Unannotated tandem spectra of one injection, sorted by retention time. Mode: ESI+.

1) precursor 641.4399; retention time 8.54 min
641.4410  1.00
581.0566  0.03
621.0525  0.03
580.7285  0.03
273.1697  0.03
619.4038  0.03
561.3699  0.03
255.1632  0.02
639.0781  0.02
639.4086  0.02
447.2921  0.02
389.2536  0.02
633.5798  0.02
581.7200  0.02
622.4276  0.02
638.7062  0.02
233.0723  0.02
582.0653  0.02
505.3453  0.02
301.1435  0.02
623.4476  0.02
322.6587  0.02
563.3831  0.02
116.0843  0.02
230.9919  0.02
499.7922  0.02
636.5858  0.02
616.0390  0.02

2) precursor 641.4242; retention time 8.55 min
641.4243  1.00
620.7264  0.04
581.0511  0.03
117.0887  0.03
505.3263  0.03
447.2773  0.03
389.2436  0.03
580.7125  0.03
604.7861  0.02
87.0420  0.02
155.0141  0.02
500.2908  0.02
608.5956  0.02
104.0415  0.02
157.1014  0.02
506.7903  0.02
141.0168  0.02
448.3809  0.02
638.6772  0.02
235.1288  0.02
639.4083  0.02
528.6730  0.02
537.3381  0.02

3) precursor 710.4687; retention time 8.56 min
549.3193  1.00
433.2349  0.98
161.0787  0.94
103.0382  0.90
491.2705  0.74
607.3535  0.73
665.3983  0.72
677.4370  0.68
489.2979  0.64
115.0698  0.61
448.7599  0.61
707.4676  0.54
375.1887  0.53
389.2115  0.53
197.1082  0.52
435.2522  0.52
655.0995  0.52
666.4025  0.49
299.1417  0.48
313.1930  0.48
331.2160  0.48
174.8895  0.45
505.3212  0.45
704.8623  0.45
381.2375  0.44
447.2485  0.44
266.1844  0.43
654.7646  0.42

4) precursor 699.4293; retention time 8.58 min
699.4300  1.00
670.4271  0.08
670.9289  0.06
108.0834  0.05
197.1061  0.04
639.3990  0.04
640.0709  0.04
144.0715  0.04
327.2126  0.04
671.4301  0.03
332.1965  0.03
301.1281  0.03
563.3215  0.03
691.4164  0.03
240.0285  0.03
417.2256  0.03
504.5654  0.03
516.8338  0.03
505.7897  0.02
639.7252  0.02
403.7455  0.02
157.1288  0.02
233.1670  0.02
554.8099  0.02
644.4015  0.02
697.4034  0.02
692.4293  0.02
220.0344  0.02

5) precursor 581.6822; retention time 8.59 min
581.6802  1.00
579.3227  0.56
447.2778  0.33
133.0784  0.24
313.1804  0.22
389.2394  0.22
479.2248  0.22
327.2104  0.21
563.3578  0.20
331.1956  0.19
255.1507  0.19
429.2597  0.19
363.1449  0.18
99.0743  0.18
117.0882  0.17
147.0757  0.17
569.8475  0.17
302.1369  0.16
210.0621  0.15
366.2106  0.15
393.1878  0.14
454.2439  0.14
301.1324  0.13
557.9282  0.13
574.8555  0.13
503.7798  0.13
532.2407  0.13
491.3155  0.13

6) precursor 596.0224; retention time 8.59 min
596.0163  1.00
447.2773  0.42
433.7418  0.26
491.2771  0.25
549.3403  0.22
407.1599  0.22
520.2972  0.20
572.5747  0.20
301.1287  0.20
505.3156  0.20
351.2039  0.19
144.0703  0.19
173.0761  0.18
268.3359  0.18
208.8825  0.18
244.8354  0.18
175.1325  0.18
158.9557  0.17
404.7207  0.17
437.2253  0.17
500.0655  0.17
403.7216  0.16

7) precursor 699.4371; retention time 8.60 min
699.4374  1.00
670.4410  0.06
389.2046  0.05
670.9409  0.04
644.4081  0.03
447.2380  0.03
696.3866  0.02
108.0774  0.02
639.7377  0.02
639.4000  0.02
671.4438  0.02
671.9474  0.02
401.2535  0.02
640.0748  0.02
505.3414  0.02
117.0883  0.02
670.7232  0.02
397.9472  0.02
697.4177  0.02
187.0836  0.02
447.2813  0.02
460.7725  0.02
654.7257  0.02
151.0784  0.02
684.1031  0.02
661.4395  0.02
331.1980  0.02
697.7692  0.02

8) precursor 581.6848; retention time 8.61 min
581.6854  1.00
579.3353  0.33
447.2838  0.28
115.0702  0.25
562.6887  0.20
338.1649  0.18
301.1338  0.18
313.1873  0.17
117.0851  0.17
389.2390  0.16
313.8834  0.16
351.2191  0.14
469.2705  0.14
314.2004  0.13
144.0744  0.12
309.1522  0.12
264.9145  0.12
445.2707  0.12
237.7974  0.12
240.9123  0.12
308.1862  0.12
352.1847  0.12
393.1982  0.12
255.2648  0.11
265.8828  0.11
323.0287  0.11
464.1412  0.11

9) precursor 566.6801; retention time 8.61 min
566.6761  1.00
158.9590  0.36
447.2797  0.30
389.2395  0.30
418.2368  0.25
378.1649  0.23
506.3232  0.19
562.2299  0.19
494.2381  0.18
319.1216  0.17
375.1978  0.17
537.3005  0.16
322.2020  0.16
461.2420  0.16
336.8616  0.15
519.8000  0.15
543.3293  0.15
175.1287  0.15
377.1604  0.15
388.2358  0.14
113.0711  0.14
313.1877  0.14
374.1974  0.14
359.1768  0.14
265.1669  0.14
133.0845  0.13
377.2080  0.13
493.2486  0.13

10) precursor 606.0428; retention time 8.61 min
606.0425  1.00
551.3500  0.33
603.3645  0.18
447.2831  0.17
423.9040  0.16
128.9501  0.15
215.1720  0.15
316.1417  0.15
448.2741  0.15
289.1150  0.15
113.0225  0.14
108.0856  0.14
188.0992  0.14
375.1965  0.14
554.8819  0.14
117.0919  0.13
507.5541  0.13
103.0389  0.13
240.9130  0.13
321.2590  0.13
466.2719  0.13
552.0197  0.13
367.1894  0.13
603.7067  0.13
95.0806  0.12
157.1207  0.12
333.2550  0.12
119.0784  0.12

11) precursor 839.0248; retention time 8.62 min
839.0228  1.00
837.0222  0.05
327.2221  0.05
389.2429  0.05
157.1144  0.05
563.3546  0.05
496.3218  0.05
609.3121  0.05
781.4795  0.05
621.4106  0.04
175.1289  0.04
117.0874  0.04
810.0560  0.04
343.8518  0.04
429.2704  0.04
577.3595  0.04
229.1179  0.04
373.2289  0.04
462.3185  0.04
565.3027  0.04
421.2315  0.03
583.3775  0.03
467.2888  0.03
236.1510  0.03
612.9064  0.03
583.8770  0.03
137.0979  0.03
232.1479  0.03

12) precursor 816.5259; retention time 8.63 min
816.5274  1.00
117.0906  0.06
447.2897  0.04
797.4893  0.03
157.1216  0.03
739.4304  0.03
787.5339  0.03
623.4080  0.02
814.9418  0.02
255.1477  0.02
507.2739  0.02
788.0264  0.02
108.0818  0.02
745.1177  0.02
483.9786  0.02
506.3074  0.02
87.0420  0.02
99.0763  0.02
133.0736  0.02
157.1026  0.02
186.1228  0.02
291.2213  0.02
326.1120  0.02
454.2427  0.02
184.8916  0.02
245.1298  0.02
338.0851  0.02
242.8448  0.02

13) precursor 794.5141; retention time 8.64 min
794.5117  1.00
792.5055  0.05
157.1239  0.04
791.0168  0.04
117.0908  0.03
766.0093  0.02
789.3242  0.02
165.0829  0.02
791.9681  0.02
463.2392  0.02
447.2862  0.02
164.9337  0.02
179.1143  0.02
389.2516  0.02
186.1236  0.02
252.1640  0.02
175.1298  0.02
264.1539  0.02
467.4292  0.02
98.0638  0.02
190.0386  0.02
405.2001  0.02
766.4993  0.02
209.1079  0.02
769.8033  0.02
195.1257  0.02
223.1163  0.02
736.0290  0.02

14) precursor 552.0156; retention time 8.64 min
552.0149  1.00
389.2466  0.33
391.1908  0.32
268.1821  0.25
158.9685  0.25
512.3057  0.25
431.2616  0.24
199.0917  0.24
391.2505  0.24
261.1416  0.23
346.2522  0.23
507.2815  0.23
221.1283  0.22
533.6766  0.22
415.2480  0.22
497.7819  0.22
159.1114  0.21
250.1602  0.21
340.8871  0.21
475.2929  0.21
314.2053  0.21
359.2072  0.21
361.2183  0.21
262.9630  0.21
438.1046  0.21
510.2918  0.21
274.1465  0.20
303.2156  0.20

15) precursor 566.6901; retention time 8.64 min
566.6859  1.00
319.1345  0.45
349.1786  0.38
158.9662  0.35
360.2124  0.34
476.7893  0.33
563.3571  0.33
505.3223  0.30
507.2740  0.27
371.2410  0.24
407.2251  0.24
390.2559  0.23
117.0918  0.22
296.2360  0.21
434.2573  0.20
241.2979  0.20
290.1803  0.20
524.3378  0.20
278.9001  0.19
234.1868  0.19
563.4684  0.19
251.2682  0.19
265.8626  0.19
352.2297  0.19
368.2114  0.19
410.0387  0.19
544.9968  0.19
233.1748  0.18

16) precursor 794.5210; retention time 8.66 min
794.5212  1.00
117.0893  0.04
766.0233  0.03
479.2980  0.03
563.3842  0.03
791.4221  0.02
766.5181  0.02
327.1792  0.02
463.2605  0.02
175.1354  0.02
79.0546  0.02
147.0724  0.02
761.1635  0.02
769.9658  0.02
389.2580  0.02
133.0880  0.02
272.1320  0.02
747.5049  0.02
503.3246  0.02
506.3485  0.02
792.4942  0.02
149.0949  0.02
108.0893  0.02
242.9833  0.02
291.2205  0.02
347.2035  0.02
661.8418  0.02
157.1034  0.02

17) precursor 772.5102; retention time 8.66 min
772.5093  1.00
117.0909  0.05
115.0740  0.03
743.5096  0.03
226.9515  0.02
389.2491  0.02
447.2944  0.02
744.9938  0.02
175.1329  0.02
233.1738  0.02
744.0098  0.02
563.3768  0.02
343.1776  0.02
733.0521  0.02
291.2186  0.02
103.0766  0.02
505.3425  0.02
770.8818  0.02
186.1230  0.02
97.0654  0.02
419.2224  0.02
371.1505  0.02
159.1381  0.01
479.2572  0.01
361.1902  0.01
713.8137  0.01
747.3140  0.01
151.1115  0.01

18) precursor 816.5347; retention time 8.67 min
816.5347  1.00
175.1328  0.08
653.4047  0.07
186.1272  0.07
814.9669  0.06
157.1208  0.06
333.1574  0.05
99.0814  0.04
814.0024  0.04
233.1779  0.04
549.2014  0.04
492.3245  0.04
771.5333  0.04
489.3055  0.04
108.0970  0.04
498.2885  0.04
711.4680  0.04
117.0908  0.04
623.6280  0.04
652.0333  0.04
177.1105  0.04
681.1127  0.04
720.6871  0.04
337.0951  0.03
394.1068  0.03
814.1498  0.03
159.1381  0.03
368.8716  0.03

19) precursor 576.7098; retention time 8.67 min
576.7070  1.00
133.0842  0.25
329.2465  0.24
302.1985  0.23
87.0447  0.21
313.1965  0.20
561.3669  0.19
302.1501  0.19
396.7517  0.18
459.2822  0.18
400.2954  0.18
327.2402  0.17
144.0766  0.17
421.2110  0.17
115.0770  0.17
554.8670  0.17
162.0529  0.16
363.1895  0.16
461.3508  0.16
175.1034  0.16
315.2051  0.16
388.4090  0.16
574.6757  0.16
89.0563  0.16
157.1221  0.16
249.1107  0.16
321.1197  0.16

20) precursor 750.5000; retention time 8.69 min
750.4992  1.00
747.8257  0.08
748.1616  0.07
747.4894  0.05
157.1238  0.03
748.4852  0.03
688.4578  0.03
748.8146  0.02
375.2019  0.02
721.4953  0.02
487.3206  0.02
748.7150  0.02
491.2788  0.02
721.9846  0.02
693.1175  0.02
317.1610  0.02
722.4952  0.02
117.0880  0.02
186.1371  0.02
175.1350  0.02
389.2534  0.02
549.3489  0.02
607.3672  0.02
620.0905  0.02
436.2085  0.02
192.1215  0.01
603.3881  0.01
691.7612  0.01

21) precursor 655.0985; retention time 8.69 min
655.0933  1.00
595.7351  0.22
600.4018  0.16
117.0930  0.15
397.2265  0.15
449.2800  0.14
600.0775  0.14
133.0847  0.14
595.4012  0.14
652.4142  0.13
652.7239  0.13
177.1169  0.12
389.2587  0.12
329.2007  0.11
622.4280  0.11
233.1750  0.11
226.9605  0.11
447.2976  0.11
103.0406  0.11
327.2307  0.10
624.8918  0.10
596.0895  0.09
612.3182  0.09
652.0632  0.09
308.8430  0.09
482.3177  0.09
410.2547  0.09
651.4418  0.09

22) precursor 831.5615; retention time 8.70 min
831.5585  1.00
175.1346  0.08
273.1867  0.08
329.2043  0.07
820.9966  0.07
159.1387  0.07
737.5141  0.06
827.5439  0.06
103.0376  0.06
325.2271  0.06
215.1509  0.06
413.3197  0.06
563.3948  0.06
108.0851  0.06
202.1015  0.05
418.4034  0.05
447.2959  0.05
493.6769  0.05
554.3693  0.05
607.3794  0.05
171.0632  0.05
459.1606  0.05
578.4200  0.05
239.1598  0.05
665.0598  0.05
381.7240  0.05
478.9602  0.05
525.8506  0.05

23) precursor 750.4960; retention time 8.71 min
750.4964  1.00
721.4995  0.04
747.8192  0.04
747.4883  0.04
748.4946  0.04
748.1530  0.04
505.3476  0.02
688.1169  0.02
722.5093  0.02
234.1786  0.02
726.8430  0.01
748.2581  0.01
748.7195  0.01
197.1138  0.01
473.2718  0.01
233.1763  0.01
313.2011  0.01
688.4642  0.01
702.4137  0.01
215.1644  0.01
147.0694  0.01
745.7009  0.01
747.9686  0.01
317.1599  0.01
322.0431  0.01
618.7377  0.01
494.9880  0.01
528.0712  0.01

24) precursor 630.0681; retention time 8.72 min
630.0677  1.00
331.2087  0.33
505.3345  0.22
447.2949  0.20
610.7334  0.20
117.0899  0.18
627.7354  0.17
462.2806  0.17
448.2930  0.17
426.2458  0.16
571.3907  0.16
621.4244  0.16
571.0606  0.15
144.0804  0.15
175.1323  0.14
455.2705  0.14
625.3436  0.14
627.1080  0.14
188.1169  0.14
625.2077  0.13
389.2452  0.13
322.2036  0.13
353.2901  0.13
301.1868  0.13
310.6623  0.13
206.1396  0.13
493.2893  0.13
527.3359  0.13

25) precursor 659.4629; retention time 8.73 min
389.2488  1.00
447.2906  0.90
117.0899  0.67
621.4165  0.60
331.2050  0.57
505.3315  0.53
313.1964  0.45
448.2899  0.42
600.0743  0.40
640.1024  0.39
175.1348  0.39
563.3765  0.38
332.1907  0.31
622.4128  0.31
390.2527  0.29
487.3157  0.28
315.2330  0.27
627.3477  0.27
411.2407  0.26
255.1528  0.26
503.3174  0.23
564.3854  0.23
506.3355  0.23
635.7006  0.22
656.4183  0.22
657.7335  0.22
233.1747  0.21
603.4091  0.21

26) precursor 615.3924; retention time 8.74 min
615.3881  1.00
389.2517  0.21
596.3810  0.16
505.2869  0.16
578.8541  0.15
613.8920  0.15
577.3646  0.14
611.3921  0.14
476.7781  0.14
410.1387  0.12
611.7405  0.12
376.2093  0.12
367.2195  0.11
535.3102  0.11
595.3709  0.11
285.1441  0.11
346.1943  0.11
593.6836  0.11
331.2078  0.11
365.7145  0.11
404.2599  0.10
448.2962  0.10
433.2945  0.10

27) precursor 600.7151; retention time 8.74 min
600.7136  1.00
597.3805  0.08
387.2334  0.08
366.7303  0.08
421.1932  0.08
367.2043  0.07
545.3704  0.07
367.2635  0.06
540.8253  0.06
404.2240  0.06
167.1065  0.06
215.1425  0.06
480.2004  0.06
581.7096  0.06
535.0848  0.06
87.0506  0.06
396.2460  0.06
157.0748  0.05
337.1987  0.05
308.1801  0.05
389.2516  0.05
330.1988  0.05
497.7882  0.05
576.2455  0.05
598.3578  0.05

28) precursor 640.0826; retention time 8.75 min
640.0787  1.00
513.3136  0.09
542.3242  0.09
637.4123  0.08
447.2951  0.08
593.3724  0.08
492.3277  0.08
433.2777  0.08
610.4882  0.07
620.4035  0.07
481.2586  0.07
597.3467  0.07
581.7258  0.07
421.2422  0.07
117.0919  0.06
506.3348  0.06
637.7341  0.06
400.2449  0.06
193.1100  0.06
409.7705  0.06
255.2268  0.06
463.2794  0.06
549.8272  0.06
607.8485  0.06
636.8991  0.06
637.1851  0.06
638.3807  0.06
395.2353  0.06

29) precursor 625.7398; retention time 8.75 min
625.7374  1.00
623.0289  0.30
624.0388  0.16
623.3823  0.14
115.0742  0.12
371.2304  0.11
117.0882  0.11
462.2704  0.10
133.0875  0.10
622.7242  0.10
623.7111  0.10
614.3621  0.10
175.1328  0.09
570.7059  0.09
389.2528  0.09
373.2295  0.09
108.0843  0.08
240.9153  0.08
621.4227  0.08
541.0137  0.07
554.3717  0.07
279.2299  0.07
447.2871  0.07
295.1858  0.07
524.3601  0.07
389.2021  0.07
453.3001  0.06
562.1924  0.06

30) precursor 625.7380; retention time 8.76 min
625.7355  1.00
622.0245  0.14
623.0327  0.13
570.7111  0.10
371.2424  0.09
117.0905  0.08
217.0904  0.08
389.2574  0.08
433.2554  0.08
623.7066  0.08
447.2861  0.07
133.0828  0.07
622.7089  0.07
624.0302  0.07
496.8284  0.07
622.0789  0.07
295.1559  0.06
623.3696  0.06
175.1342  0.06
340.3553  0.06
240.9152  0.06
373.2218  0.06
429.2755  0.05
498.2923  0.05
512.1934  0.05
375.2293  0.05
462.7820  0.05
371.1776  0.05

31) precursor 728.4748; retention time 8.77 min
728.4730  1.00
699.4692  0.07
703.7874  0.07
703.4523  0.07
157.0992  0.04
673.7843  0.03
103.0392  0.03
233.1688  0.03
389.2428  0.03
674.1061  0.03
726.4658  0.03
699.9760  0.03
447.2769  0.03
389.2154  0.03
543.2948  0.03
709.4473  0.03
175.1305  0.03
673.4439  0.03
108.0839  0.03
563.3494  0.03
590.7648  0.03
685.4301  0.02
221.1461  0.02
679.4076  0.02
725.4526  0.02
726.1572  0.02
691.0095  0.02
653.3862  0.02

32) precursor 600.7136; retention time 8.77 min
600.7113  1.00
89.0576  0.14
393.2074  0.12
545.3605  0.11
581.3950  0.11
352.2061  0.11
425.2402  0.10
441.2576  0.10
411.2492  0.10
232.1379  0.09
412.7807  0.09
409.2600  0.08
523.3079  0.08
466.3684  0.08
331.2085  0.08
447.2968  0.08
568.3334  0.08
577.3417  0.08
303.1395  0.08
161.1177  0.07
389.2471  0.07
88.0772  0.07
108.0880  0.07
144.0764  0.07
207.1234  0.07
431.2733  0.07
581.6823  0.07
186.1345  0.07

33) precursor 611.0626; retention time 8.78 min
611.0613  1.00
465.2641  0.19
239.1504  0.18
99.0803  0.18
440.7595  0.17
103.0364  0.16
608.0327  0.15
447.2863  0.15
609.0577  0.15
97.0702  0.14
389.2433  0.14
331.2084  0.13
87.0410  0.13
415.2279  0.13
153.0517  0.13
175.1373  0.13
394.2291  0.13
348.2898  0.12
171.0947  0.11
588.0139  0.11
79.0644  0.11
335.6515  0.11
407.2005  0.11
393.2017  0.10

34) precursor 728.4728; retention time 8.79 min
728.4728  1.00
699.4736  0.06
699.9712  0.05
673.7797  0.03
313.1941  0.03
447.2511  0.03
186.1231  0.03
668.4263  0.03
389.2485  0.03
389.2122  0.02
233.1703  0.02
651.4147  0.02
670.4220  0.02
309.2155  0.02
115.0742  0.02
157.1286  0.02
700.4766  0.02
725.4286  0.02
323.0385  0.02
447.2791  0.02
690.4619  0.02
704.4568  0.02
705.4108  0.02
535.3365  0.02
461.3046  0.02
488.9890  0.02
621.4120  0.02
698.4269  0.02

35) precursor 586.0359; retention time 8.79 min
586.0331  1.00
389.2470  0.22
377.1731  0.15
563.3610  0.14
524.3158  0.14
409.2650  0.13
432.2389  0.13
433.2708  0.13
407.2264  0.12
87.0593  0.12
186.1231  0.12
89.0648  0.12
519.3054  0.12
551.3063  0.12
109.0696  0.12
377.2216  0.12
301.1387  0.11
367.2002  0.11
432.7537  0.11
245.1136  0.10
276.0879  0.10
349.1809  0.10
271.1619  0.10
447.2894  0.10
256.0293  0.10
279.2149  0.10

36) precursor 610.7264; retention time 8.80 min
610.7255  1.00
495.2760  0.13
388.2379  0.09
608.3714  0.08
331.2119  0.07
418.2454  0.07
609.0706  0.07
131.0674  0.07
393.2040  0.07
87.0463  0.06
382.2163  0.06
411.2340  0.06
122.0646  0.06
455.2929  0.06
89.0591  0.06
232.1220  0.06
157.1030  0.06
389.2063  0.05
568.7977  0.05
608.7028  0.05
349.0980  0.05
425.2958  0.05
264.9422  0.05
546.3606  0.05
383.2184  0.05
97.0765  0.05
547.3461  0.05

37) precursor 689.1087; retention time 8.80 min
689.1064  1.00
133.0858  0.14
99.0811  0.12
117.0892  0.10
629.7697  0.09
630.0769  0.08
687.0828  0.07
455.2757  0.07
389.2450  0.07
487.3287  0.07
640.3993  0.07
687.4081  0.07
407.2325  0.07
419.2508  0.06
419.1734  0.06
686.4125  0.06
553.3250  0.06
670.4993  0.06
629.4269  0.06
640.0647  0.06
226.9542  0.05
255.1553  0.05
87.0445  0.05
652.1009  0.05
543.2980  0.05
291.2167  0.05
634.7462  0.05
195.0891  0.05

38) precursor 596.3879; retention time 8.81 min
596.3837  1.00
593.6947  0.19
447.2858  0.17
505.3206  0.14
593.3510  0.13
594.0145  0.12
165.0891  0.12
99.0781  0.12
581.3614  0.12
117.0882  0.11
451.2411  0.11
429.2921  0.10
541.8348  0.10
594.3235  0.09
448.2863  0.09
590.9998  0.08
301.1425  0.08
505.8454  0.08
389.2475  0.08
283.1350  0.08
359.1265  0.08
594.6987  0.08
512.3268  0.07
528.6491  0.07
458.3053  0.07
592.2039  0.07

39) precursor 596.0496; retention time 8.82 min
596.0489  1.00
593.3569  0.11
389.2473  0.10
483.2848  0.10
465.2691  0.09
541.8399  0.09
593.6932  0.08
349.1770  0.08
330.1871  0.08
506.3296  0.07
313.1963  0.07
561.0942  0.07
331.2014  0.07
447.2855  0.07
482.2980  0.06
372.2332  0.06
581.3542  0.06
202.1145  0.06
549.7934  0.06
154.1249  0.06
349.2345  0.06
503.3130  0.06
512.7889  0.06
407.2274  0.05
499.9710  0.05
505.2966  0.05
418.7491  0.05
572.3432  0.05

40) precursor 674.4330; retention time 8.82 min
674.4304  1.00
670.9515  0.34
671.4525  0.17
615.0718  0.12
614.7271  0.10
99.0817  0.09
610.7380  0.08
133.0857  0.08
671.9539  0.08
672.0992  0.08
672.4099  0.07
641.9285  0.07
670.4375  0.07
117.0912  0.07
641.4197  0.06
382.2259  0.06
621.4108  0.06
671.7584  0.06
393.2054  0.05
389.2343  0.05
484.2647  0.05
623.3887  0.05
454.3250  0.05
403.2233  0.05
615.4070  0.05
619.7370  0.05
524.2870  0.05
144.0839  0.04

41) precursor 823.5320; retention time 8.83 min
823.5303  1.00
117.0905  0.05
447.2898  0.03
822.0250  0.03
157.1191  0.03
389.2473  0.03
347.1662  0.03
115.0947  0.03
313.1928  0.02
103.0358  0.02
795.0385  0.02
521.2923  0.02
175.1327  0.02
753.4578  0.02
811.5032  0.02
338.1526  0.02
215.1427  0.02
556.6578  0.02
473.7011  0.02
782.8098  0.02
795.5275  0.02
786.1339  0.02
363.1306  0.02
390.2512  0.02
186.1258  0.02
447.2299  0.02
577.3552  0.02
777.7010  0.02

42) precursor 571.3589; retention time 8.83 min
571.3589  1.00
233.1705  0.37
252.8734  0.33
431.2672  0.32
333.1907  0.31
371.2406  0.30
363.1954  0.29
322.8630  0.29
87.0424  0.27
313.1899  0.27
549.3556  0.26
323.1971  0.24
157.1098  0.24
362.8622  0.22
431.2387  0.22
568.0253  0.22
278.1123  0.21
366.7117  0.21
333.1535  0.20
483.8141  0.20
103.0749  0.20
133.0836  0.20
541.3428  0.20
184.8861  0.19
568.3694  0.19
244.1956  0.19
311.2888  0.19
75.0264  0.19

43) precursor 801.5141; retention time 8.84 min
801.5145  1.00
117.0892  0.03
742.1672  0.02
175.1308  0.02
447.2784  0.02
505.3344  0.02
108.0821  0.02
477.2560  0.02
767.4760  0.02
679.4547  0.02
772.5294  0.02
746.8430  0.02
799.4740  0.02
361.1885  0.02
709.4454  0.02
637.1067  0.02
419.2135  0.02
797.9381  0.02
87.0416  0.02
746.8033  0.02
751.4462  0.01
186.1179  0.01
137.0996  0.01
362.1904  0.01
773.5197  0.01
158.9595  0.01
390.2410  0.01
244.1699  0.01

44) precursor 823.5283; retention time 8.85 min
823.5242  1.00
117.0898  0.04
505.3132  0.04
693.1315  0.03
405.1993  0.03
749.2462  0.03
794.5182  0.03
795.0425  0.03
695.4223  0.02
260.1026  0.02
772.3632  0.02
564.4122  0.02
821.8608  0.02
753.4578  0.02
175.1308  0.02
108.0852  0.02
137.1043  0.02
795.1755  0.02
696.4117  0.02
165.0958  0.02
774.1045  0.02
359.7166  0.02
63.9769  0.02
338.8720  0.02
463.8430  0.02
252.1459  0.02
447.2721  0.02
87.0402  0.02

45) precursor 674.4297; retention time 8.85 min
674.4276  1.00
614.7336  0.15
670.9530  0.14
671.4547  0.11
166.0859  0.11
671.7387  0.09
117.0868  0.06
177.1137  0.06
671.9418  0.06
303.1679  0.06
455.2501  0.06
619.4153  0.06
672.4641  0.05
672.4194  0.05
477.2974  0.05
447.2749  0.05
641.4191  0.05
407.2420  0.05
463.2873  0.05
615.0685  0.05
593.3992  0.04
186.1219  0.04
378.1426  0.04
449.2907  0.04
672.7219  0.04
440.7529  0.04
624.4153  0.04

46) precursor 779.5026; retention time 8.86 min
779.5023  1.00
157.1187  0.03
117.0872  0.03
99.0811  0.03
447.2782  0.02
175.1318  0.02
751.0079  0.02
749.8557  0.02
717.4823  0.02
750.4929  0.02
549.3277  0.02
775.4325  0.02
491.3098  0.02
249.1528  0.02
505.3250  0.02
373.2259  0.02
771.1041  0.02
777.5098  0.02
278.1611  0.02
718.7797  0.02
375.1965  0.02
101.0587  0.02
188.1044  0.02
671.8906  0.02
397.2269  0.01
550.3306  0.01
752.4710  0.01
289.0815  0.01

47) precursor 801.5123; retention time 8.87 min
801.5127  1.00
108.0829  0.06
535.2986  0.05
419.2209  0.04
781.4993  0.04
772.5092  0.03
753.4781  0.03
798.5004  0.03
186.1187  0.03
179.0968  0.02
103.0379  0.02
447.2845  0.02
799.4957  0.02
119.0969  0.02
752.4946  0.02
775.8346  0.02
644.4368  0.02
97.0632  0.02
538.2910  0.02
431.7578  0.02
101.0618  0.02
117.0878  0.02
302.2055  0.02
556.3210  0.02
798.8325  0.02
401.2336  0.02
799.4578  0.02
621.4030  0.02

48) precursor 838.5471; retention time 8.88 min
838.5447  1.00
834.5159  0.05
117.0916  0.04
835.5184  0.04
447.2769  0.03
371.2296  0.03
641.4359  0.03
115.0808  0.03
505.3235  0.03
377.2117  0.03
783.4966  0.03
738.4681  0.03
781.4857  0.03
493.3037  0.03
108.0826  0.03
233.1689  0.03
175.1260  0.02
487.3243  0.02
835.0140  0.02
834.8539  0.02
489.9653  0.02
87.0548  0.02
630.4138  0.02
802.0174  0.02
814.5312  0.02
433.2792  0.02
621.4092  0.02
403.2207  0.02

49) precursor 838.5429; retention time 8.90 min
838.5439  1.00
545.3458  0.04
835.0232  0.04
767.1517  0.04
786.4996  0.04
554.3611  0.04
584.3755  0.03
353.2436  0.03
496.3279  0.03
101.0958  0.03
233.1668  0.03
186.1238  0.03
151.0734  0.03
787.0381  0.03
724.9014  0.03
99.0792  0.03
737.4943  0.02
834.4985  0.02
381.1925  0.02
459.7774  0.02
609.3764  0.02
761.5019  0.02
612.9028  0.02
215.1367  0.02
301.1471  0.02
448.2772  0.02
827.5874  0.02
157.1004  0.02

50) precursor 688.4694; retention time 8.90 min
389.2443  1.00
447.2856  0.75
505.3199  0.74
563.3668  0.72
621.4043  0.65
679.4446  0.65
117.0892  0.34
503.3044  0.34
622.4099  0.32
564.3601  0.31
314.2003  0.30
215.1471  0.29
157.1177  0.28
487.3210  0.28
233.1686  0.28
506.3141  0.27
686.4108  0.27
603.3846  0.27
313.1940  0.26
331.1972  0.26
390.2406  0.26
489.3257  0.26
175.1273  0.25
255.1539  0.25
418.7571  0.25
645.0752  0.24
677.4276  0.23
371.2315  0.23

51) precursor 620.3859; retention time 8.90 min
620.3832  1.00
539.9957  0.20
447.2830  0.18
117.0874  0.16
403.2214  0.13
413.9642  0.12
617.3527  0.12
347.1961  0.11
133.0811  0.11
175.1323  0.10
578.3409  0.10
458.0272  0.10
477.9797  0.10
537.2565  0.09
381.2391  0.09
393.9608  0.09
461.2776  0.09
396.2341  0.08
416.9529  0.08
180.0766  0.08
361.2029  0.08
81.0661  0.08
194.0966  0.08
431.2690  0.08
523.3036  0.08
313.1895  0.08
108.0863  0.07
338.1676  0.07

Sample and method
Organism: Mus musculus
Instrument: maXis
Sample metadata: treatment: 3SL in drinking water; time: day of treatment: d4; method: C18 reverse phase, positive ESI LC-MS/MS; material: feces; treatment stage: Treatment
MassIVE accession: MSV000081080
